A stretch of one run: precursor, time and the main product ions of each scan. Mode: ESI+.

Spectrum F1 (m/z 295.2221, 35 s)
peak_mz;intensity
101.1058;7
116.9673;22
134.9804;4
149.0242;16
152.9888;5
163.0754;46
175.1461;8
193.1226;5
193.1592;6
195.0347;81
197.0974;6
211.1346;3
211.1718;10
221.0909;4
221.1170;5
228.1953;12
237.0828;100
239.0643;3
239.0867;5
239.1381;31
277.2144;3
295.2189;8

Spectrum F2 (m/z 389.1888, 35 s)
peak_mz;intensity
105.0701;3
116.9678;11
134.9789;2
152.9897;2
195.0359;100
237.0817;2
256.9647;1
274.9743;3
292.9865;1
329.0106;2
342.1967;9
343.2064;2
358.2292;48
371.0541;16
389.1889;3

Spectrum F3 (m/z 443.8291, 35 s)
peak_mz;intensity
59.0642;1
195.0352;10
217.0176;42
274.9742;1
281.1397;5
295.1193;3
310.9957;1
343.2072;1
358.2296;15
371.0540;5
389.1758;3
397.1946;2
411.0469;10
411.1599;5
411.1819;9
411.2236;2
411.2980;6
414.9650;2
415.1389;2
415.2124;100
415.2494;6
415.3157;3

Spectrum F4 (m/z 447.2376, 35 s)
peak_mz;intensity
59.0631;72
60.0649;14
195.0354;15
217.0189;20
253.0895;10
281.1450;3
295.1194;2
358.2345;10
371.0440;7
371.0613;3
389.0712;3
411.0266;5
411.0649;3
411.1145;3
411.1682;5
415.1571;3
415.2121;97
415.2831;4
415.3315;3
443.2322;2
443.3473;4
447.2375;100

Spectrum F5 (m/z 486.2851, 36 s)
peak_mz;intensity
59.0630;2
100.1135;27
195.0362;19
217.0184;13
253.0835;14
358.2313;4
371.0470;8
371.0704;2
387.1753;5
388.1883;2
411.0438;4
411.1674;10
415.1778;2
415.2092;56
415.2599;6
429.2930;2
430.1878;7
447.2389;100
447.2859;8
447.3212;4
447.3481;2
486.2847;56

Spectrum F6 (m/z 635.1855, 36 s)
peak_mz;intensity
195.0357;100
415.2113;10
447.2411;19
486.2864;11
486.3602;3
500.1469;7
514.1648;2
544.1366;2
558.1527;4
558.1745;4
572.1829;2
573.1780;11
581.0651;2
581.2132;27
581.2614;4
581.3000;3
581.3293;3
581.3550;2
617.1656;2
618.1571;3
618.1785;3
635.1830;65

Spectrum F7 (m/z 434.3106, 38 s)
peak_mz;intensity
59.0631;9
119.0851;7
120.0882;4
135.0806;6
136.0838;6
137.0865;1
195.0360;4
269.1271;2
281.1379;3
282.1416;4
283.1456;6
296.1213;1
351.1934;1
375.2165;3
376.2542;2
388.1772;1
389.1870;9
398.3103;1
399.2068;3
416.2161;3
417.2184;100
434.3135;84

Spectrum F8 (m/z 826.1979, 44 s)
peak_mz;intensity
281.1360;3
415.2116;45
432.2355;7
432.3260;1
560.1500;2
614.1648;4
616.1785;13
631.1799;2
632.1718;86
692.2381;1
808.1962;2
826.2033;100

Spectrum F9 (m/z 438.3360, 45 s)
peak_mz;intensity
81.0687;3
85.0293;8
144.0991;4
145.0510;3
149.1339;4
183.1688;2
187.1109;2
239.1474;4
244.2250;2
285.2105;8
315.2045;6
315.2324;3
327.0746;6
337.2022;3
343.1975;3
344.2422;3
344.2796;76
395.2775;2
403.3212;2
412.3073;100
421.2825;2
421.3491;5

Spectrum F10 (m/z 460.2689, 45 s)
peak_mz;intensity
59.0646;1
119.0846;10
135.0799;5
144.0971;2
217.0223;1
239.1467;2
281.1399;5
285.2052;3
327.0849;1
344.2509;1
344.2814;30
401.2256;4
402.2858;2
412.3079;36
415.2115;23
421.3325;4
438.1978;22
438.3227;100
443.1846;1
460.2692;32

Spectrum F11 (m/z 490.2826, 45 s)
peak_mz;intensity
151.1123;3
195.0334;7
206.1596;2
217.0172;3
281.1373;11
283.1111;4
344.2227;4
344.2765;19
412.3073;35
415.2122;32
438.1794;3
438.1986;22
438.3238;100
438.3525;10
446.2195;7
448.1741;4
448.1965;6
460.2677;43
460.2873;12
460.3227;4
460.3696;7
490.2849;65

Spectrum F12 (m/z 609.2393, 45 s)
peak_mz;intensity
116.9667;6
195.0357;58
274.9866;4
297.1003;2
341.1635;8
344.2796;16
387.1836;5
412.3050;31
415.2091;47
438.2020;21
438.2645;1
438.2974;6
438.3235;63
446.2201;12
448.1786;5
460.2705;50
490.2867;100
490.3238;2
490.3729;4
609.2458;13

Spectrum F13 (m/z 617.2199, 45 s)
peak_mz;intensity
498.1501;21
499.1516;10
557.1646;100
558.1662;83
615.2333;7

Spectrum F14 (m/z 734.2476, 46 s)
peak_mz;intensity
498.1481;1
499.1534;3
557.1651;4
558.1674;19
616.1771;100
617.1818;55
638.1589;1
656.1721;2
674.2292;20
734.2538;5

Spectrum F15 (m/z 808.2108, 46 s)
peak_mz;intensity
555.1700;1
557.1646;4
558.1672;1
614.1812;48
616.1772;100
617.1809;6
656.1672;2
674.2277;12
676.2356;1
734.1440;2
734.2493;3
808.2097;46

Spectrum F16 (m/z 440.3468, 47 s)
peak_mz;intensity
59.0634;5
85.0365;2
185.1410;2
195.0378;3
196.0433;2
209.1933;2
269.0031;9
282.1445;3
311.0185;2
311.2281;5
356.9565;2
370.2654;3
370.2945;100
394.2960;88
397.3100;2
416.2166;11
432.9841;3
433.2477;4
433.2566;1
433.2689;1
433.2810;3
433.3452;8

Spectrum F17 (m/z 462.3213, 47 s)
peak_mz;intensity
59.0684;5
85.0288;4
144.0999;4
195.0341;3
237.1111;5
268.1428;7
268.9984;5
311.0168;9
359.0417;3
370.2954;96
370.3156;5
394.2208;4
394.2949;100
416.1960;3
416.2183;11
429.0950;2
433.2467;6
440.1741;2
440.1952;26
440.3435;62
445.1399;10
462.3230;91

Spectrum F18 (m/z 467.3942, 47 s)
peak_mz;intensity
59.0645;7
147.1133;2
195.0359;2
195.0425;1
268.1406;20
311.0135;2
311.0309;4
311.2179;4
335.2282;3
370.2957;68
370.3245;3
394.2321;2
394.2966;53
416.2195;2
429.0891;4
433.2851;3
433.3299;3
440.2023;14
440.3289;39
440.3571;2
462.3218;100
467.3985;3

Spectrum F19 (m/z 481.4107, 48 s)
peak_mz;intensity
59.0629;10
195.0380;1
268.1407;2
311.1790;1
370.2946;9
394.2755;2
394.2971;10
416.2145;2
423.3564;6
423.3854;1
440.3375;7
440.3872;1
462.2769;2
462.3216;18
467.2610;3
467.3975;7
472.9951;2
473.2649;100
473.3281;2
473.3470;3
473.3838;2
481.4117;16

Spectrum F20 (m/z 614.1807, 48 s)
peak_mz;intensity
370.2942;1
394.2952;1
423.3556;2
440.3413;1
462.3225;2
473.2674;14
473.3255;1
481.2897;1
481.4089;4
496.1526;1
555.1674;10
612.2408;2
614.1809;100

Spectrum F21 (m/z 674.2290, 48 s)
peak_mz;intensity
555.1668;4
557.1619;5
614.1819;41
615.1883;1
616.1769;100
656.1715;2
674.2296;21

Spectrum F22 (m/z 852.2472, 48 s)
peak_mz;intensity
498.1408;2
498.1605;1
499.1461;1
555.1650;1
556.1717;2
557.1600;7
558.1680;6
571.1829;2
602.1596;1
614.1837;13
615.1849;18
616.1762;85
617.1811;100
633.1733;1
674.1794;2
674.2347;4
675.2189;20
852.2546;28

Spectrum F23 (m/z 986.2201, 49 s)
peak_mz;intensity
498.1428;2
555.1782;3
557.1619;8
558.1658;7
571.1621;2
614.1819;12
615.1834;21
615.2316;2
616.1763;100
617.1234;3
617.1785;77
617.2331;2
633.2004;1
674.1738;1
674.2224;7
675.1922;6
675.2260;12
676.2280;1
792.1980;42
852.1254;2
852.2562;43
986.2144;6

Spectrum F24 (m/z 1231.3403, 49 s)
peak_mz;intensity
498.1446;1
557.1674;1
558.1680;2
571.1778;2
598.1776;2
614.1770;3
615.1794;7
616.1751;23
617.1796;18
674.2263;1
675.1984;1
675.2375;2
676.2325;1
677.2402;1
792.0828;1
792.1964;26
852.2542;14
986.2269;3
986.4736;3
1213.3392;1
1227.4344;1
1231.3524;100

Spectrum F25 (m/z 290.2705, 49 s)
peak_mz;intensity
56.0526;1
57.0744;1
58.0685;1
74.0604;1
88.0760;2
118.0847;1
161.0980;1
161.1316;1
170.1075;1
203.1414;9
219.1737;42
219.2115;1
230.1548;1
242.2477;33
255.2319;1
264.1205;1
264.1944;3
264.2325;4
272.1946;1
272.2581;1
290.2694;100

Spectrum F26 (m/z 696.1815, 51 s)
peak_mz;intensity
224.1026;1
283.1751;4
396.3187;1
414.3223;16
428.3880;2
438.3766;2
496.2994;1
496.3351;2
496.4179;5
496.4390;4
519.1580;3
551.2653;100
551.3524;3
551.3767;1
551.4770;2
592.1749;2
624.1644;1
636.1635;8
654.1756;13
654.2001;1
696.1849;13

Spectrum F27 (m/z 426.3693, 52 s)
peak_mz;intensity
59.0627;73
151.1439;1
153.1251;3
165.0689;1
167.1390;2
197.0478;1
209.0554;3
209.0857;5
209.1029;2
209.1347;3
209.1528;6
209.1654;3
209.1897;40
288.9285;1
342.9933;1
350.3081;3
373.2769;2
391.3314;1
409.2855;3
409.3033;2
409.3368;2
426.3690;100

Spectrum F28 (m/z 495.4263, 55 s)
peak_mz;intensity
59.0627;18
195.0352;1
309.1790;1
367.2993;1
374.9452;1
384.3290;1
385.3121;2
393.0045;1
402.3364;3
403.3220;1
419.3619;1
420.3475;2
435.1614;1
435.1838;1
436.2072;1
437.3741;30
493.8567;1
495.4275;100

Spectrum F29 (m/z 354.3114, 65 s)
peak_mz;intensity
59.0631;66
149.0224;100
205.0852;53
209.0835;8
212.1256;5
224.1138;8
254.1420;10
269.0060;6
274.9777;6
289.9518;24
294.1263;36
296.1956;7
299.1552;6
299.2003;13
299.2598;18
313.1431;30
313.1694;5
313.1852;7
313.2102;9
313.2323;22
336.2990;8
354.3092;22

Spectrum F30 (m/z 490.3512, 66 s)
peak_mz;intensity
85.0307;1
195.0353;4
339.2556;3
398.3281;100
448.1983;1
448.3365;15
455.3389;1
490.3529;63

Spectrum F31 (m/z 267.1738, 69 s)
peak_mz;intensity
57.0786;3
59.0636;4
98.9843;48
98.9995;6
146.8767;3
149.0228;100
155.0452;18
211.1091;18
225.1260;3
267.1713;8

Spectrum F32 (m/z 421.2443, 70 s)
peak_mz;intensity
59.0591;5
146.9812;5
149.0222;98
176.1069;10
201.0403;5
205.0878;22
219.0602;6
221.0546;6
223.0936;8
249.0336;5
256.9990;5
269.1651;6
272.1316;5
279.0903;10
279.1571;11
321.1410;12
325.0399;5
338.9645;17
361.2091;10
361.2393;50
362.2414;16
421.2426;100

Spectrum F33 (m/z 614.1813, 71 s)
peak_mz;intensity
184.0727;32
422.3242;4
470.3219;3
496.1566;2
550.3296;6
555.1684;8
568.3385;100
614.1760;58

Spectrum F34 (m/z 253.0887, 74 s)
peak_mz;intensity
59.0636;45
88.9375;2
116.9683;38
134.9781;3
152.9896;3
195.0359;100
253.0901;8

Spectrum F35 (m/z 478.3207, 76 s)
peak_mz;intensity
337.2744;16
434.2562;3
442.3518;5
446.9335;1
448.3424;100
457.3000;4
457.3569;1
476.8106;1
478.3210;73

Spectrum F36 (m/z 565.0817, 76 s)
peak_mz;intensity
146.9794;2
195.0355;30
237.0802;2
310.9947;4
329.0074;13
337.2735;17
353.0381;2
371.0543;100
425.3476;3
435.2498;2
442.3624;3
448.3437;35
457.3196;2
476.3121;2
478.3217;58
483.2489;14
483.2755;2
494.3265;26
503.1962;3
504.1924;7
542.3193;46
565.0876;10

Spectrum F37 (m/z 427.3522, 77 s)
peak_mz;intensity
59.0637;3
60.0855;2
69.0728;2
85.0290;2
86.0340;2
87.0334;2
225.2283;1
230.2457;6
319.3054;2
327.2512;3
327.2681;3
337.3150;4
355.3247;7
373.2682;3
373.3123;8
386.3294;100
386.3850;2
423.2699;2
423.2876;3
423.3334;19
427.3512;93

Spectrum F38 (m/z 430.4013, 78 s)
peak_mz;intensity
59.0630;18
184.0736;1
230.2555;1
287.2551;7
311.2966;1
327.2500;2
327.2946;2
337.3159;3
355.3220;1
371.2791;9
371.3015;2
373.2466;3
386.3248;68
422.3315;1
423.1698;1
423.3285;10
427.2069;1
427.2740;1
427.3524;100
430.4018;29

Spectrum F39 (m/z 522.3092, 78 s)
peak_mz;intensity
182.9951;11
184.0734;35
185.0768;16
186.0776;10
201.0059;3
203.1796;2
269.2254;4
319.1652;2
319.1947;45
337.2044;15
361.2213;4
361.2736;100
387.2505;28
403.2145;3
427.3573;2
446.3286;21
446.3564;2
463.2363;49
502.2925;83
502.3769;3
504.3341;2
504.3515;4

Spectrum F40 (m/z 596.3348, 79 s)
peak_mz;intensity
182.9966;1
184.0733;74
185.0735;2
186.0784;2
201.0060;1
319.1945;17
337.2057;8
361.2019;1
361.2748;8
371.1903;1
387.2521;2
403.2137;1
419.2431;1
446.3286;2
463.2363;14
484.2783;1
502.2932;9
502.3235;1
504.3343;3
522.3260;66
594.4449;1
596.3341;100

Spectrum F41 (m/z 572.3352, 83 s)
peak_mz;intensity
184.0729;64
185.0764;1
502.3305;10
518.6999;1
520.3417;100
572.3356;84

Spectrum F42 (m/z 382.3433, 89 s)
peak_mz;intensity
59.0629;100
163.1480;4
175.1518;7
195.0379;10
212.2386;10
217.1970;4
221.2307;6
253.2196;6
301.2876;14
315.1736;7
319.3022;24
332.2230;8
332.3310;87
336.3183;3
337.3049;16
354.3383;54
355.3220;12
365.3011;4
372.2469;6
372.3207;38
372.3455;41
382.3384;48

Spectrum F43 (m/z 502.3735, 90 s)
peak_mz;intensity
165.0922;2
177.1131;2
184.0731;76
209.1191;1
247.2055;2
291.2329;3
313.2760;2
335.2589;1
341.2674;2
359.2077;8
400.3410;22
412.3409;3
412.3683;2
443.2726;1
478.3260;6
485.3482;20
496.3394;100
496.4031;1
496.4314;3
502.3728;39

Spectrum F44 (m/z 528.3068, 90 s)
peak_mz;intensity
146.9800;3
177.1103;2
184.0728;12
195.0339;6
247.2029;7
283.1847;2
291.2310;7
313.2769;8
359.2032;23
359.2310;2
387.2882;62
400.3398;25
412.3475;6
427.0068;4
459.2536;17
478.3212;6
485.3430;44
487.0237;2
496.3396;100
502.3717;75
518.3237;54
528.3066;46

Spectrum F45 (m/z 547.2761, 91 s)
peak_mz;intensity
59.0627;12
184.0722;84
247.2077;14
291.2285;23
359.2050;13
387.2890;78
400.3531;15
403.2354;42
445.0284;13
459.2465;14
485.3448;24
496.3389;83
502.3378;12
502.3677;30
502.3887;12
518.3228;48
528.3081;38
528.3724;10
528.4156;11
529.3721;100
530.3777;35
547.2803;37

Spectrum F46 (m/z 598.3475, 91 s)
peak_mz;intensity
184.0721;70
247.2103;6
291.2330;10
359.2108;6
387.2872;17
403.2398;12
445.0204;11
485.3505;11
496.3413;29
502.3752;12
518.3147;10
528.3102;24
529.3774;23
530.3779;20
546.3530;44
546.4020;100
547.2731;21
547.3475;8
547.3668;20
547.3962;37
547.4219;17
598.3456;31

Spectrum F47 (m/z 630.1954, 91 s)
peak_mz;intensity
184.0719;48
387.2934;19
400.3439;10
403.2346;11
445.0270;19
485.3583;14
496.3336;11
502.3657;8
518.3181;20
528.3027;11
528.3325;15
529.3785;55
546.3522;24
546.4033;100
547.2789;18
547.3554;27
547.3936;34
547.4136;20
557.1579;13
598.2900;11
598.3491;53
630.1913;66

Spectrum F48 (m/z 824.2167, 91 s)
peak_mz;intensity
184.0725;12
478.3316;3
485.3464;6
496.3400;9
518.3159;7
528.3066;5
528.3871;3
529.3666;8
530.3805;8
546.3566;21
546.3983;17
546.4169;3
547.2670;7
547.2818;5
547.3687;9
547.4058;12
571.1718;3
598.3447;24
598.3636;13
630.1968;100
630.3638;10
824.2182;62

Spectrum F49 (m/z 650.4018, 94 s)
peak_mz;intensity
184.0727;25
185.0795;1
259.1544;1
329.1611;1
403.2344;1
403.3525;15
496.3372;2
547.1676;1
555.1504;1
591.1303;1
614.1619;1
617.1826;1
632.3974;2
648.3397;1
650.4041;100

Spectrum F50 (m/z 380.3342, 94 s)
peak_mz;intensity
57.0721;9
59.0644;2
71.0892;4
89.0596;7
102.0858;5
113.1395;2
133.0856;5
149.0256;4
150.0307;2
151.0941;4
169.1936;3
177.1114;9
195.1210;35
262.2249;3
274.9711;3
315.1700;17
319.1889;8
319.2531;3
319.2888;5
319.3149;4
363.3102;100
380.3385;23

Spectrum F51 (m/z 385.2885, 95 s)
peak_mz;intensity
59.0613;6
149.0214;1
177.1115;1
195.1200;17
274.9749;4
299.0131;3
315.1594;5
315.1852;4
319.1788;4
319.2833;5
319.3048;2
324.3253;4
338.9709;4
338.9780;2
363.3117;100
368.2904;4
368.3201;4
380.2014;4
380.2240;3
380.3472;15
381.2914;2
385.2907;33

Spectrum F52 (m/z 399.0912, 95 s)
peak_mz;intensity
59.0616;8
85.0257;4
195.1202;23
199.0717;8
226.1855;4
255.2311;4
268.9997;3
274.9709;10
296.2955;19
296.3154;3
299.1473;3
315.1757;3
315.2646;5
315.2746;6
319.2897;5
338.9662;14
343.0198;5
363.3105;100
380.2386;4
380.3426;25
385.2403;9
385.2920;47

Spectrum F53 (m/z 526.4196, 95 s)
peak_mz;intensity
165.0901;3
184.0736;4
209.1218;3
247.2061;6
271.1578;3
291.2260;3
299.1607;3
315.1812;18
327.2007;10
338.9717;7
363.3115;7
380.3362;4
385.2830;6
397.2938;15
400.3420;9
414.3158;6
441.3221;35
450.2115;7
450.2863;3
450.3577;100
458.3487;39
526.4257;23

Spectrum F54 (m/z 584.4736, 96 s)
peak_mz;intensity
184.0740;4
185.0754;3
195.0356;4
196.0379;2
315.1837;1
356.2995;2
371.2227;5
372.0656;3
390.2965;4
415.2862;100
421.2274;3
441.3169;4
450.3565;7
458.3538;6
497.3502;5
498.3457;20
524.3396;2
526.4281;4
539.4282;2
556.3033;52
556.4349;13
584.4800;14

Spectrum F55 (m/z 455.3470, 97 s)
peak_mz;intensity
59.0632;12
151.0942;4
184.0716;3
191.1098;2
195.0830;2
212.1644;3
239.1532;2
270.9213;3
295.0408;3
313.2766;5
314.2759;29
318.2848;5
319.2837;100
320.1157;2
336.1987;2
336.2267;7
336.2647;2
336.3095;22
373.2113;8
395.0069;2
437.2845;7
455.3475;29

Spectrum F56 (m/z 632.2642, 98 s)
peak_mz;intensity
180.9574;2
184.0733;12
198.9687;2
313.2075;1
314.2754;2
419.1882;5
437.1971;2
442.9945;2
455.2996;2
455.3481;5
475.2224;18
478.2603;13
511.1536;1
534.1796;2
534.2940;100
534.3486;5
534.4554;4
573.1472;2
573.1878;2
614.1649;2
615.1947;1
632.2601;41

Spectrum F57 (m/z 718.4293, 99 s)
peak_mz;intensity
184.0726;33
419.1809;1
455.3079;1
475.2150;3
478.2642;3
515.2294;2
524.3307;3
534.2899;18
573.1605;4
574.3323;1
614.1608;2
615.1826;1
632.1780;16
632.2158;2
632.2593;30
632.3362;2
632.3961;14
632.4618;2
658.3398;4
660.3926;2
700.4149;1
718.4299;100

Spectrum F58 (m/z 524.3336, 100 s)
peak_mz;intensity
182.9942;4
184.0725;90
185.0750;3
313.2742;4
321.2091;9
339.2206;3
339.2829;1
421.2635;2
423.2316;1
459.2490;29
465.2531;10
478.3282;4
496.3420;13
504.3430;3
518.3217;53
522.3561;100
524.3293;60

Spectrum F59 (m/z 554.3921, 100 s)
peak_mz;intensity
104.1071;2
184.0726;25
313.2735;1
321.2085;3
339.2215;2
459.2490;7
465.2511;4
478.3304;5
496.3415;100
504.3431;1
518.3207;12
522.3570;19
524.3307;19
554.3912;5

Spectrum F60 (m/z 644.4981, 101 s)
peak_mz;intensity
184.0741;16
419.1835;8
449.2028;6
459.2477;11
465.2633;5
475.2156;6
478.2659;18
478.3362;6
496.3405;78
518.3266;22
522.3665;11
524.3369;7
534.2839;6
534.3011;6
583.4488;18
594.3106;100
594.3768;89
600.3001;9
600.3314;8
600.4693;69
627.4617;12
644.4941;46

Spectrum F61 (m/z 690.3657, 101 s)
peak_mz;intensity
184.0725;12
459.2476;1
478.3357;5
496.3415;100
518.3241;3
524.3358;2
534.2928;3
583.4362;2
594.3072;19
594.3738;11
600.3120;2
600.3427;1
600.4210;1
600.4705;12
600.5128;1
627.4652;3
630.1900;1
630.2139;2
632.1833;3
644.2753;1
644.3837;2
644.4959;12

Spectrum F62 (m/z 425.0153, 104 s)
peak_mz;intensity
85.0289;3
86.0328;1
148.8920;3
149.0223;2
195.1226;21
232.9822;5
250.9877;2
251.0024;4
269.0069;11
287.0113;2
293.1815;6
311.0146;9
311.1768;3
311.1962;4
313.2773;1
366.2730;3
377.2927;5
377.3268;100
394.3035;3
394.3346;2
394.3557;16
408.3354;2

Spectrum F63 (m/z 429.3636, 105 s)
peak_mz;intensity
59.0634;1
85.0292;3
86.0320;1
145.1069;1
184.0726;1
195.0355;4
195.1254;1
269.0017;1
311.0121;2
311.1856;1
329.0191;1
367.1956;2
370.2945;2
371.0526;8
377.3286;14
377.3604;1
394.3511;3
412.3261;1
424.3440;6
425.1429;1
425.3468;14
429.3681;100

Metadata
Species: Rattus norvegicus
Preparation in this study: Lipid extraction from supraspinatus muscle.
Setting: right shoulder
Health: rotator cuff tear
Material: supraspinatus muscle
Time: 0 days after surgery
Study: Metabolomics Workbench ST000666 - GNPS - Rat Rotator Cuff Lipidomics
